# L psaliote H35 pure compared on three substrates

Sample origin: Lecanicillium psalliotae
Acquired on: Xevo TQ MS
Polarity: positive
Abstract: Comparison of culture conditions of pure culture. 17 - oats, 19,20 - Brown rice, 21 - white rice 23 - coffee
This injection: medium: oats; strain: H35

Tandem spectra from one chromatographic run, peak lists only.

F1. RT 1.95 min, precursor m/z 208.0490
peaks = [(123.0468, 21), (126.9508, 21), (127.0779, 13), (136.0592, 12), (148.0403, 13), (152.1274, 19), (161.0606, 24), (162.0577, 17), (164.0452, 24), (166.0482, 18), (167.9769, 15), (178.0421, 15), (179.0263, 12), (181.0634, 28), (184.9882, 15), (190.0472, 25), (191.0317, 100), (192.0320, 22), (192.0670, 17), (193.0740, 62), (194.0417, 33), (194.0779, 13)]

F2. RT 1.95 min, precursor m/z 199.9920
peaks = [(82.0636, 35), (97.9704, 54), (113.9601, 59), (120.9750, 39), (131.0536, 33), (139.0921, 34), (141.0979, 40), (144.0569, 36), (144.9953, 35), (146.0682, 62), (159.0202, 51), (159.0463, 49), (160.0462, 34), (161.0810, 100), (161.9956, 59), (172.0777, 47), (174.0991, 48), (180.9953, 81), (181.0340, 44), (183.0713, 43), (185.0400, 33), (186.1068, 32)]

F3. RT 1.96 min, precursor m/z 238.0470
peaks = [(95.0484, 3), (123.0440, 2), (127.0752, 4), (152.0568, 11), (164.0559, 3), (177.0864, 4), (178.1035, 6), (180.9942, 2), (192.0881, 7), (199.0058, 3), (200.0401, 8), (202.0706, 3), (220.0830, 100), (221.0867, 13), (226.9986, 8)]

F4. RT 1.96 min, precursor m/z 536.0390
peaks = [(195.0019, 20), (259.9769, 26), (306.0316, 24), (334.9829, 14), (344.9644, 17), (396.0201, 18), (396.0476, 18), (415.0146, 18), (428.9889, 18), (456.9541, 17), (456.9932, 16), (472.9853, 15), (496.0248, 41), (498.9710, 14), (499.9724, 52), (500.0717, 23), (516.9808, 17), (517.0418, 21), (517.9824, 100), (518.9819, 35), (519.0513, 23), (520.1500, 22)]

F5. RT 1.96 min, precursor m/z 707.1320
peaks = [(300.0117, 6), (349.0320, 6), (367.0510, 6), (399.0706, 11), (467.0032, 9), (468.0046, 6), (481.0253, 9), (485.0108, 11), (499.0369, 9), (516.0369, 6), (517.0439, 100), (517.9846, 38), (518.0483, 31), (518.9962, 10), (519.0452, 12), (520.0474, 7), (535.0512, 11), (623.0091, 9), (632.0192, 8), (633.0121, 9), (650.0166, 7), (651.0304, 10)]

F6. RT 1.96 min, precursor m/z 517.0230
peaks = [(217.9751, 35), (243.0315, 38), (249.9803, 35), (257.0132, 44), (260.9905, 66), (271.0785, 35), (327.0134, 46), (343.9693, 43), (344.9680, 47), (386.1137, 45), (388.1285, 52), (411.9921, 45), (426.0728, 39), (428.0583, 35), (443.0648, 63), (449.4782, 37), (456.0400, 36), (460.0591, 35), (472.0887, 36), (474.9796, 47), (500.0795, 100), (501.0995, 56)]

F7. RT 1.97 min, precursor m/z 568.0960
peaks = [(188.1292, 93), (215.9804, 55), (225.9583, 53), (231.0323, 65), (241.0819, 62), (268.1001, 58), (339.0543, 70), (350.0130, 58), (373.1771, 82), (381.0009, 76), (405.0481, 63), (417.0208, 61), (436.1450, 67), (444.0606, 56), (490.0636, 61), (508.0583, 61), (509.0406, 73), (528.0408, 64), (530.0366, 54), (530.0607, 77), (532.0863, 100), (551.2147, 90)]

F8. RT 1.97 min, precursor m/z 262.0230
peaks = [(83.0142, 6), (95.0502, 7), (150.0534, 14), (151.0370, 8), (190.0871, 7), (206.0384, 7), (206.0503, 7), (206.0784, 24), (207.0291, 11), (207.0617, 21), (216.0643, 15), (217.0401, 11), (217.0529, 31), (217.9957, 6), (234.0749, 100), (235.0623, 53), (236.0639, 11), (237.0543, 7), (244.0601, 36), (245.0444, 98), (246.0448, 7), (246.0618, 6)]

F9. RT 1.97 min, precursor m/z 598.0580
peaks = [(188.9715, 8), (215.9724, 32), (215.9870, 10), (217.9856, 13), (290.0144, 100), (291.0177, 21), (292.0128, 20), (443.0352, 12), (444.0338, 14), (447.0452, 9), (508.0826, 7), (516.0630, 8), (517.0609, 10), (533.0610, 41), (534.0794, 8), (539.0685, 19), (563.0373, 8), (564.0629, 7), (579.0591, 7), (580.0556, 49), (581.0594, 45), (598.0605, 43)]

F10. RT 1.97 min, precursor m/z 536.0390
peaks = [(114.0581, 45), (187.9889, 43), (290.0161, 67), (329.0052, 49), (335.0682, 63), (347.9760, 56), (360.9691, 45), (364.0183, 53), (392.9932, 52), (421.0427, 51), (428.9890, 61), (429.0797, 63), (430.0863, 60), (441.0421, 46), (445.0010, 47), (453.0690, 43), (454.9987, 45), (468.0195, 62), (478.2399, 60), (494.0223, 72), (517.0414, 48), (517.9893, 100)]

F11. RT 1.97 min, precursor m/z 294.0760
peaks = [(86.0956, 14), (122.0714, 54), (136.0625, 77), (139.0991, 100), (150.0768, 69), (166.9554, 40), (167.0939, 30), (168.9715, 41), (184.9639, 21), (194.0750, 11), (201.0466, 11), (209.0357, 11), (212.9594, 29), (234.0335, 11), (248.0568, 21), (255.0631, 24), (256.0404, 13), (265.0656, 13), (266.0670, 12), (267.1304, 17), (275.0525, 17), (276.0526, 28)]

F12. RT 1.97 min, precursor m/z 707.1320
peaks = [(300.0162, 37), (332.9691, 20), (511.0538, 20), (514.9978, 26), (565.9811, 28), (576.0082, 25), (577.0162, 31), (594.0167, 32), (595.0066, 53), (595.0294, 22), (605.0187, 24), (623.0190, 100), (624.0138, 20), (632.0006, 59), (633.0192, 70), (637.9996, 21), (649.0099, 31), (649.9984, 62), (650.0383, 37), (651.0129, 97), (668.0128, 48), (669.6918, 21)]

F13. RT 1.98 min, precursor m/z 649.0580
peaks = [(288.9746, 5), (316.9737, 10), (344.9692, 28), (345.9718, 10), (361.9709, 8), (362.9839, 8), (401.0060, 11), (404.9872, 13), (405.9910, 5), (428.9974, 20), (431.0018, 8), (438.9843, 17), (439.9953, 15), (440.9846, 10), (455.9870, 45), (456.9946, 100), (458.0017, 36), (459.0006, 21), (473.9978, 13), (475.0008, 7), (519.0170, 5), (631.0455, 7)]

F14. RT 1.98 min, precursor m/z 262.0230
peaks = [(124.0377, 6), (145.0339, 7), (150.0547, 8), (151.0390, 7), (161.0612, 7), (178.0507, 18), (189.0544, 6), (206.0442, 11), (206.0775, 19), (207.0274, 15), (207.0668, 10), (217.0505, 37), (220.0809, 7), (223.0218, 6), (234.0761, 100), (235.0594, 35), (235.0822, 12), (236.0726, 8), (244.0642, 32), (245.0447, 90), (246.0490, 13), (246.0799, 20)]

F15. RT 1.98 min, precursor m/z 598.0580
peaks = [(215.9754, 41), (243.9748, 19), (245.9862, 14), (289.0220, 23), (290.0137, 100), (291.0154, 25), (332.9677, 16), (411.1871, 14), (444.0419, 16), (513.9903, 18), (516.0541, 26), (517.0616, 22), (519.0490, 15), (536.0715, 18), (539.0503, 20), (539.0704, 47), (541.9698, 13), (580.0473, 30), (580.0762, 31), (581.0693, 43), (582.0600, 17), (598.0583, 19)]

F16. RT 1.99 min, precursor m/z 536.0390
peaks = [(100.0231, 46), (270.0896, 41), (272.9871, 74), (291.0151, 36), (311.9574, 37), (320.0299, 36), (320.0527, 41), (344.9776, 63), (378.1535, 100), (389.0175, 47), (392.9801, 40), (405.0042, 42), (413.0326, 42), (420.0101, 43), (450.0643, 45), (457.0122, 41), (475.0817, 58), (477.9701, 81), (479.9772, 54), (495.0470, 42), (495.2224, 55), (497.0829, 36)]

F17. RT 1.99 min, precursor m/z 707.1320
peaks = [(282.0052, 39), (300.0181, 52), (486.0181, 22), (498.9972, 18), (510.9995, 27), (513.9830, 20), (565.9673, 19), (567.0175, 23), (582.0097, 22), (594.0106, 24), (595.0195, 60), (605.0078, 31), (622.0165, 43), (623.0095, 91), (632.0015, 35), (632.0258, 19), (633.0211, 66), (650.0081, 59), (650.0390, 59), (650.9984, 20), (651.0303, 100), (668.0076, 25)]

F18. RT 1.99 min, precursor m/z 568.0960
peaks = [(184.9650, 33), (213.0185, 31), (223.9619, 24), (226.9763, 40), (236.9967, 23), (262.9705, 27), (263.9698, 27), (351.1107, 27), (361.9846, 29), (367.0455, 29), (370.1401, 30), (390.9355, 36), (392.9745, 36), (445.0214, 51), (445.0730, 100), (461.0777, 34), (469.9905, 25), (486.9432, 36), (488.0461, 36), (527.0396, 28), (553.0436, 32), (553.1443, 23)]

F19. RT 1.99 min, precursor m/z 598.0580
peaks = [(171.0108, 36), (215.9785, 38), (289.0229, 81), (290.0151, 60), (317.9835, 36), (362.9596, 43), (471.0256, 37), (472.0266, 44), (474.9895, 53), (482.0464, 37), (498.0599, 52), (530.0898, 47), (533.0414, 39), (539.0635, 85), (539.0867, 100), (540.0912, 38), (560.0357, 38), (569.0585, 36), (579.0410, 35), (580.0510, 45), (581.0641, 46), (598.0580, 66)]

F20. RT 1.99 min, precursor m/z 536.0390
peaks = [(93.0716, 26), (188.9777, 22), (312.1688, 63), (328.9865, 22), (344.9724, 28), (359.0837, 23), (361.9683, 41), (387.0486, 21), (405.0359, 21), (449.9683, 28), (456.9906, 33), (477.0584, 24), (477.2177, 26), (477.9663, 29), (477.9976, 40), (479.0649, 22), (480.0096, 22), (495.2125, 100), (502.0854, 22), (503.0330, 20), (519.0151, 21), (521.2131, 23)]

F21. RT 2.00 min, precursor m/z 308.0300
peaks = [(136.0621, 57), (137.0638, 4), (196.0369, 7), (206.0442, 35), (207.0280, 7), (207.0468, 5), (234.0536, 4), (235.0572, 4), (244.0608, 6), (245.0444, 6), (262.0546, 3), (262.0718, 8), (263.0547, 8), (264.0630, 5), (272.0550, 13), (275.0548, 6), (280.0584, 14), (290.0658, 100), (291.0484, 17), (291.0662, 19), (292.0570, 6), (292.0807, 4)]

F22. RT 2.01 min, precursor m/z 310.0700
peaks = [(136.0620, 100), (137.0650, 7), (154.1219, 2), (175.0605, 2), (180.0880, 12), (191.0350, 5), (206.0455, 3), (207.0250, 2), (207.0483, 7), (236.0643, 2), (246.0503, 2), (264.0594, 7), (273.0571, 3), (274.0691, 6), (275.0545, 11), (281.0618, 2), (291.0698, 17), (292.0607, 13), (292.0865, 3), (292.0997, 2)]

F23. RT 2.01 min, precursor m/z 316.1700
peaks = [(84.0804, 7), (99.0445, 4), (102.0916, 3), (123.1157, 3), (159.0661, 23), (176.0912, 17), (184.1695, 4), (216.1225, 100), (217.1254, 8), (236.9445, 6), (236.9562, 4), (255.1321, 6), (260.1502, 4), (272.1470, 6), (274.9841, 3), (275.0135, 3), (277.0015, 6), (277.9802, 7), (278.0077, 4), (278.9989, 3), (300.1428, 4), (316.1715, 4)]

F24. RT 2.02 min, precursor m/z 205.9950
peaks = [(123.0430, 53), (126.0335, 28), (126.9488, 30), (135.0434, 12), (146.0614, 12), (150.0565, 83), (151.0401, 11), (162.0475, 12), (163.0373, 12), (167.9743, 13), (178.0468, 43), (179.0259, 12), (181.0640, 33), (188.0652, 20), (189.0190, 12), (189.0613, 20), (190.0501, 34), (190.0869, 46), (191.0330, 100), (191.0554, 13), (191.0816, 22), (192.0415, 14)]

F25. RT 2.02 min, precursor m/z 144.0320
peaks = [(91.0563, 7), (102.0132, 4), (116.0608, 3), (117.0565, 5), (117.0687, 16), (118.0657, 100), (127.0537, 6), (128.0514, 10), (142.0635, 6)]

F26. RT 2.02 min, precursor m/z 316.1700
peaks = [(84.0803, 4), (102.0937, 4), (130.0579, 2), (159.0640, 20), (176.0912, 19), (185.1025, 3), (195.0601, 2), (216.1232, 100), (217.1241, 11), (227.0511, 3), (234.9656, 2), (235.9739, 4), (236.9487, 8), (256.1046, 3), (260.1497, 5), (272.0998, 4), (272.1504, 3), (274.9980, 4), (277.0328, 2), (277.9706, 4), (300.1458, 4), (316.1667, 5)]

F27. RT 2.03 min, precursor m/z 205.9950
peaks = [(83.0160, 14), (95.0483, 17), (123.0431, 59), (123.0823, 15), (150.0495, 37), (150.0573, 16), (151.0366, 27), (161.0607, 27), (162.0604, 18), (167.9735, 20), (178.0593, 29), (179.0330, 20), (181.0655, 24), (188.0395, 15), (188.0612, 15), (189.0170, 28), (189.0771, 15), (190.0521, 39), (190.0839, 24), (191.0329, 100), (191.0857, 30), (192.0332, 17)]

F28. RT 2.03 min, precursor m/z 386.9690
peaks = [(166.9514, 34), (168.9670, 40), (184.9642, 98), (208.9637, 20), (221.0699, 20), (222.9781, 28), (226.9745, 63), (238.9738, 20), (252.9866, 25), (274.1281, 20), (280.9797, 27), (284.0918, 41), (285.0691, 20), (298.9981, 22), (300.9871, 30), (301.0004, 21), (302.9977, 37), (304.9758, 24), (330.0949, 45), (341.0044, 100), (346.9716, 21), (348.0321, 21)]

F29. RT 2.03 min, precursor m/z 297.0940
peaks = [(136.0624, 3), (164.0933, 100), (165.0945, 11), (264.0855, 2)]

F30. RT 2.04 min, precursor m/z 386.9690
peaks = [(166.9536, 30), (168.9690, 32), (184.9634, 69), (212.9565, 13), (222.9778, 27), (223.9818, 8), (226.9745, 62), (238.9653, 12), (238.9768, 29), (248.9462, 10), (252.9883, 11), (262.9752, 16), (272.9828, 9), (280.9857, 15), (282.9996, 8), (284.0336, 8), (298.9933, 12), (313.0654, 15), (325.1391, 11), (341.0076, 100), (342.0095, 14), (345.9957, 16)]

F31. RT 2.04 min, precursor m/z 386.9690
peaks = [(145.0010, 10), (166.9516, 30), (168.9564, 16), (168.9701, 36), (184.9628, 100), (186.9631, 13), (186.9759, 14), (222.9810, 40), (226.9731, 60), (238.9702, 14), (240.9839, 19), (241.0007, 12), (250.9786, 10), (262.9859, 14), (280.9861, 18), (285.0766, 11), (300.9887, 10), (325.1453, 10), (330.0984, 11), (341.0035, 78), (342.0058, 12), (346.0037, 18)]

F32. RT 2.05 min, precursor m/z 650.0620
peaks = [(316.9745, 13), (344.9677, 30), (345.9710, 8), (362.9790, 7), (401.0057, 12), (402.0109, 5), (404.9908, 9), (412.9983, 3), (428.9984, 17), (429.9986, 5), (431.0076, 8), (438.9839, 13), (439.9892, 12), (440.9920, 16), (441.9911, 6), (455.9913, 5), (456.9966, 100), (457.9996, 39), (459.0022, 18), (460.0045, 7), (519.0193, 5), (631.0543, 5)]

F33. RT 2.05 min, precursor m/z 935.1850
peaks = [(344.9690, 13), (404.9842, 13), (428.9991, 16), (431.0081, 8), (439.9860, 7), (440.9908, 16), (456.0039, 7), (456.9947, 100), (457.9951, 19), (459.0000, 20), (460.0051, 8), (472.9825, 7), (477.0102, 9), (519.0229, 25), (520.0228, 8), (537.0288, 9), (630.0541, 10), (631.0479, 64), (632.0476, 23), (649.0594, 57), (650.0631, 24), (651.0645, 10)]

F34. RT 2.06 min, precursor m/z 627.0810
peaks = [(184.9654, 33), (186.0782, 18), (226.9732, 40), (243.9956, 33), (258.9965, 17), (278.0514, 15), (278.9795, 100), (331.0137, 18), (344.9677, 20), (346.9725, 37), (348.9609, 26), (456.0538, 27), (456.0824, 19), (480.0434, 16), (497.0276, 16), (526.0435, 74), (527.0411, 38), (550.0068, 16), (567.0527, 29), (568.0241, 16), (568.0588, 75), (569.0834, 17)]

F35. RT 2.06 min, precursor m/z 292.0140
peaks = [(139.0397, 3), (151.0387, 3), (164.0933, 100), (206.0456, 2), (207.0300, 16), (207.0520, 5), (208.0353, 3), (217.0488, 6), (235.0588, 5), (245.0448, 10), (246.0482, 2), (263.0550, 11), (264.0585, 3)]

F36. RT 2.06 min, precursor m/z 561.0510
peaks = [(184.9621, 59), (234.0201, 64), (250.9798, 38), (252.9836, 46), (262.9640, 41), (278.9648, 56), (280.9488, 34), (328.9973, 100), (341.0027, 44), (344.9686, 31), (346.0431, 45), (371.0023, 38), (387.0132, 40), (389.0221, 33), (457.0601, 33), (499.0674, 36), (502.0335, 47), (503.0672, 85), (505.0457, 36), (505.0717, 87), (521.0524, 60), (522.5474, 42)]

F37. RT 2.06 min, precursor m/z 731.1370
peaks = [(333.1090, 7), (351.1425, 16), (359.0209, 7), (361.0359, 14), (379.0460, 10), (387.0531, 20), (388.0591, 7), (404.0870, 6), (405.0608, 19), (423.0736, 13), (424.0755, 7), (651.0882, 9), (668.0922, 6), (669.0853, 16), (670.0995, 11), (685.1162, 7), (695.1098, 10), (696.0959, 6), (712.1194, 10), (713.1143, 100), (714.1235, 36), (715.1470, 7)]

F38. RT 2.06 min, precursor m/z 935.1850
peaks = [(375.0396, 29), (404.9803, 32), (427.9632, 29), (438.9846, 27), (455.0099, 40), (456.9992, 84), (457.9736, 37), (458.9874, 38), (517.4829, 31), (583.9233, 29), (611.1581, 30), (624.1221, 29), (627.1682, 52), (628.1877, 27), (631.0372, 49), (649.0527, 76), (650.0604, 55), (697.0489, 37), (713.1184, 44), (731.1220, 100), (732.1343, 46), (804.0181, 31)]

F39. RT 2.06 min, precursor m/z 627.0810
peaks = [(231.0169, 13), (234.0261, 34), (281.0180, 24), (344.9698, 14), (423.0817, 12), (456.0777, 18), (481.0099, 22), (522.0410, 14), (524.0608, 27), (526.0434, 88), (526.0759, 17), (527.0471, 52), (543.0331, 18), (550.0598, 19), (567.0502, 13), (568.0555, 100), (569.0396, 25), (569.0688, 27), (570.0679, 14), (571.0648, 16), (582.1569, 17), (612.0867, 14)]

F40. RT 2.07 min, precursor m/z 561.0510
peaks = [(98.9766, 26), (117.0527, 15), (234.0230, 17), (328.9984, 33), (346.0438, 15), (389.0017, 15), (389.0238, 41), (414.0111, 18), (431.9963, 15), (457.0313, 15), (462.0001, 14), (501.0491, 17), (502.0542, 21), (503.0399, 27), (503.0750, 17), (505.0623, 100), (519.0551, 23), (520.0411, 14), (521.0538, 14), (544.1476, 14), (545.0813, 14), (546.0659, 33)]

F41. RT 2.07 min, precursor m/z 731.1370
peaks = [(351.1414, 25), (352.1459, 10), (361.0409, 15), (377.0338, 6), (379.0452, 23), (387.0501, 19), (405.0578, 22), (423.0632, 18), (498.0228, 6), (595.0516, 7), (604.0546, 5), (622.0622, 7), (651.0838, 12), (668.0872, 7), (669.0853, 23), (677.0834, 6), (695.1085, 15), (712.1176, 6), (713.1153, 100), (714.1190, 55), (715.1039, 6), (731.1276, 41)]

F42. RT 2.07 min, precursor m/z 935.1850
peaks = [(99.0408, 38), (334.0784, 77), (380.0394, 52), (418.0713, 48), (423.0624, 38), (456.9844, 50), (468.0918, 32), (482.9863, 41), (510.0586, 56), (577.1196, 38), (610.1499, 32), (620.0319, 40), (627.1600, 67), (629.1626, 78), (632.0735, 54), (637.9822, 67), (705.1029, 72), (713.1006, 100), (713.1282, 86), (714.1140, 81), (731.1169, 35), (872.2156, 33)]

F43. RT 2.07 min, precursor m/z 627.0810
peaks = [(136.0748, 9), (185.1662, 9), (234.0245, 10), (281.0202, 10), (405.0620, 14), (453.9907, 9), (456.0893, 14), (481.0254, 20), (496.0630, 10), (506.0540, 16), (522.0503, 14), (524.0628, 22), (525.0507, 9), (525.0818, 8), (526.0458, 49), (527.0485, 27), (543.0530, 14), (550.0410, 15), (568.0526, 100), (569.0583, 42), (585.0454, 8), (608.1710, 10)]

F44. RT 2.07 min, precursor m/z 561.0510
peaks = [(234.0219, 29), (263.1018, 11), (267.0132, 14), (323.0733, 12), (328.9820, 46), (329.0019, 13), (332.9617, 13), (338.1013, 14), (371.0053, 29), (387.0027, 12), (389.0048, 11), (403.0303, 16), (443.0345, 12), (462.0464, 12), (500.0857, 12), (503.0418, 18), (504.0622, 13), (505.0605, 100), (521.0517, 11), (528.0773, 17), (543.0706, 12), (546.0728, 51)]

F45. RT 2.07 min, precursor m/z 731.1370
peaks = [(343.0256, 10), (351.1414, 23), (359.0217, 8), (361.0324, 8), (377.0272, 8), (379.0498, 12), (387.0569, 16), (405.0618, 13), (423.0744, 23), (497.0256, 6), (603.0762, 6), (651.0812, 10), (652.1077, 7), (669.0930, 18), (670.0803, 7), (671.1025, 6), (687.0887, 6), (695.0997, 9), (696.1097, 6), (713.1150, 100), (714.1238, 51), (715.1183, 11)]

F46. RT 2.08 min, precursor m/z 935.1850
peaks = [(188.0058, 23), (275.0888, 18), (310.1134, 16), (351.1469, 37), (402.0161, 19), (414.9852, 23), (425.0855, 15), (496.3564, 24), (498.9963, 22), (549.0689, 17), (551.0989, 16), (626.0922, 25), (626.1827, 24), (627.1599, 59), (628.1533, 17), (630.1663, 16), (705.9275, 29), (713.1174, 44), (714.1179, 26), (731.1318, 100), (732.0998, 18), (919.0732, 16)]

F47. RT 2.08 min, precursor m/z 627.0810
peaks = [(206.0252, 18), (234.0196, 10), (387.0482, 12), (405.0685, 15), (456.0834, 11), (481.0232, 30), (506.0568, 11), (522.0471, 13), (524.0621, 28), (525.0605, 10), (526.0405, 88), (527.0460, 36), (543.0424, 10), (550.0449, 12), (551.0425, 16), (568.0500, 100), (569.0527, 41), (571.0588, 13), (585.0524, 12), (608.1763, 29), (609.1824, 19), (609.2136, 11)]

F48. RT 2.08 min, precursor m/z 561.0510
peaks = [(117.0560, 12), (168.1025, 25), (186.1198, 12), (328.9993, 28), (331.9677, 9), (347.0082, 10), (360.9598, 10), (371.0099, 11), (389.0150, 18), (461.0333, 11), (478.0544, 10), (487.0659, 13), (502.0642, 14), (503.0471, 29), (504.0538, 12), (505.0620, 100), (514.3755, 9), (518.0714, 13), (521.0438, 9), (528.0715, 18), (545.0403, 11), (546.0728, 60)]

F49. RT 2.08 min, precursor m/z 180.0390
peaks = [(96.9617, 2), (97.9687, 7), (98.9626, 4), (135.0660, 5), (136.0624, 3), (140.0502, 4), (141.9590, 3), (153.0758, 3), (162.0776, 100), (163.0614, 8), (163.0818, 8)]

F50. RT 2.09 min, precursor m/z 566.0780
peaks = [(100.0395, 11), (168.0100, 6), (168.1047, 34), (186.1112, 17), (196.0423, 21), (214.0524, 9), (240.0319, 19), (258.0450, 13), (292.0118, 9), (344.9700, 8), (364.0320, 10), (503.0825, 10), (512.0652, 7), (513.0723, 6), (526.0375, 13), (529.0701, 21), (530.0742, 100), (531.0775, 32), (532.0759, 9), (547.0731, 17), (548.0828, 49), (549.0912, 24)]

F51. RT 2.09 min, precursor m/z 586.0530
peaks = [(234.0214, 33), (292.0126, 27), (364.0293, 49), (366.0481, 35), (369.0743, 48), (397.0848, 26), (481.0355, 37), (523.0464, 29), (525.0641, 52), (526.0448, 100), (527.0460, 59), (527.0843, 37), (528.0451, 50), (529.0788, 47), (530.0305, 39), (530.0711, 37), (539.0581, 50), (543.0489, 92), (544.0482, 35), (546.0676, 34), (568.0472, 28), (569.0651, 27)]

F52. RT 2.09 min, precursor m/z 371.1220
peaks = [(81.0332, 9), (96.0476, 10), (177.0858, 19), (192.0620, 18), (209.0814, 11), (210.0847, 18), (237.1103, 63), (238.1118, 100), (239.1044, 11), (239.1192, 9), (247.0866, 10), (260.9866, 24), (267.0009, 9), (288.9788, 39), (289.0038, 13), (289.9796, 11), (309.1071, 43), (330.0149, 24), (331.9807, 14), (352.1339, 19), (352.1552, 36), (355.0685, 15)]

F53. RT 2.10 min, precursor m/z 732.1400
peaks = [(167.0690, 12), (292.0143, 18), (317.0082, 11), (333.1285, 13), (351.1382, 27), (361.0371, 11), (377.0240, 12), (378.0406, 25), (379.0422, 22), (380.0469, 14), (387.0531, 33), (390.1348, 10), (405.0424, 10), (405.0581, 22), (423.0686, 38), (495.0020, 10), (513.0176, 27), (651.0776, 20), (669.0714, 11), (713.1125, 100), (714.1104, 75), (715.1172, 21)]

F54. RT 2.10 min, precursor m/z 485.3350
peaks = [(184.1690, 5), (260.9814, 10), (288.9796, 8), (316.9766, 19), (332.9627, 12), (334.9818, 6), (342.9525, 5), (344.9684, 56), (345.9707, 8), (358.0023, 16), (360.9602, 9), (361.9652, 5), (362.9806, 15), (364.9802, 9), (385.9950, 100), (386.9965, 29), (387.0164, 6), (387.9977, 6), (401.9788, 12), (401.9964, 11), (404.0051, 14), (450.1293, 4)]

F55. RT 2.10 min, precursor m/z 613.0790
peaks = [(240.9792, 29), (258.9887, 57), (305.0381, 32), (332.9720, 30), (344.9649, 100), (346.9843, 56), (362.9823, 47), (363.9828, 37), (404.9729, 32), (404.9944, 71), (406.0013, 38), (416.9845, 62), (418.9968, 30), (420.9887, 36), (429.9904, 30), (447.0005, 71), (488.0492, 30), (500.0140, 30), (555.0667, 45), (595.0767, 57), (596.0874, 28), (613.0784, 28)]

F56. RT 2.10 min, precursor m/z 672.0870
peaks = [(250.0025, 66), (262.0024, 23), (264.0172, 42), (277.9975, 30), (292.0121, 62), (293.0188, 16), (334.0209, 14), (361.9722, 16), (364.0331, 57), (365.0336, 13), (424.9965, 14), (453.0339, 13), (456.9966, 58), (472.9944, 24), (480.0224, 100), (481.0288, 63), (482.0341, 18), (497.0273, 51), (498.0302, 28), (654.0757, 53), (655.0791, 31), (672.0847, 26)]

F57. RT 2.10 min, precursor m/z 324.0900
peaks = [(111.0395, 3), (111.0483, 3), (136.0618, 100), (137.0618, 6), (233.0352, 3), (253.1127, 3), (285.0982, 5), (286.1046, 2), (308.0262, 6)]

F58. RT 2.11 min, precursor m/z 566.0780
peaks = [(100.0393, 5), (168.0997, 10), (186.1107, 20), (196.0427, 16), (240.0336, 11), (258.0422, 12), (344.9685, 4), (444.0010, 6), (448.0668, 5), (502.0744, 10), (503.0867, 3), (506.0508, 3), (512.0632, 7), (513.0695, 5), (529.0591, 11), (530.0738, 100), (531.0790, 31), (532.0798, 6), (547.0775, 11), (548.0840, 36), (549.0866, 12), (550.0867, 5)]

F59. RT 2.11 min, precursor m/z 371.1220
peaks = [(130.0472, 13), (152.0706, 13), (164.1070, 14), (196.0951, 13), (211.0835, 10), (232.9893, 17), (237.1086, 31), (238.1101, 100), (239.1133, 19), (260.9856, 35), (266.9997, 9), (288.9746, 83), (289.9795, 13), (300.0583, 14), (306.9912, 12), (329.9999, 31), (331.0051, 10), (332.9658, 10), (333.0219, 9), (341.1469, 10), (352.1411, 28), (355.0696, 28)]

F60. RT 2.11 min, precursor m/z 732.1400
peaks = [(264.9807, 29), (313.0924, 36), (346.9775, 32), (379.0482, 28), (390.0579, 26), (404.9883, 45), (423.0898, 28), (423.9939, 42), (474.0270, 41), (487.0089, 37), (498.0227, 67), (513.0157, 87), (514.0108, 35), (531.0242, 31), (573.0603, 27), (579.0200, 29), (608.0391, 27), (651.0935, 48), (657.0546, 34), (713.1191, 100), (714.1193, 49), (714.1606, 35)]

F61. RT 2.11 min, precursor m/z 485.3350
peaks = [(260.9847, 7), (288.9817, 5), (316.9742, 16), (317.9751, 4), (330.0061, 5), (332.9707, 10), (333.9715, 4), (344.9687, 53), (345.9706, 10), (346.9739, 6), (358.0040, 9), (360.9658, 12), (361.9706, 7), (362.9808, 16), (364.9791, 7), (384.0054, 4), (385.9951, 100), (386.9970, 20), (388.0017, 4), (401.9918, 25), (402.9978, 5), (404.0033, 15)]

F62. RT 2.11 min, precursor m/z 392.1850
peaks = [(74.0225, 14), (75.0270, 8), (86.0958, 43), (149.0261, 26), (166.0537, 100), (168.0488, 9), (199.1728, 7), (199.1869, 18), (200.1854, 6), (215.1347, 6), (220.1194, 34), (227.1843, 6), (279.1367, 70), (281.1360, 6), (309.1813, 14), (330.1614, 6), (347.0340, 7), (349.1680, 7), (375.0295, 10), (376.1321, 6), (377.1763, 6), (392.1823, 6)]

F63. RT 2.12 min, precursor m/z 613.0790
peaks = [(226.9766, 26), (230.1057, 30), (258.9946, 65), (344.9659, 58), (392.9935, 49), (404.9912, 100), (416.9917, 54), (417.9961, 47), (420.9783, 28), (421.9920, 26), (430.9940, 26), (432.9870, 45), (461.0182, 33), (493.0446, 38), (531.0797, 29), (555.0255, 32), (555.0751, 26), (557.0306, 34), (574.0752, 33), (576.0681, 31), (577.0646, 37), (595.0588, 45)]
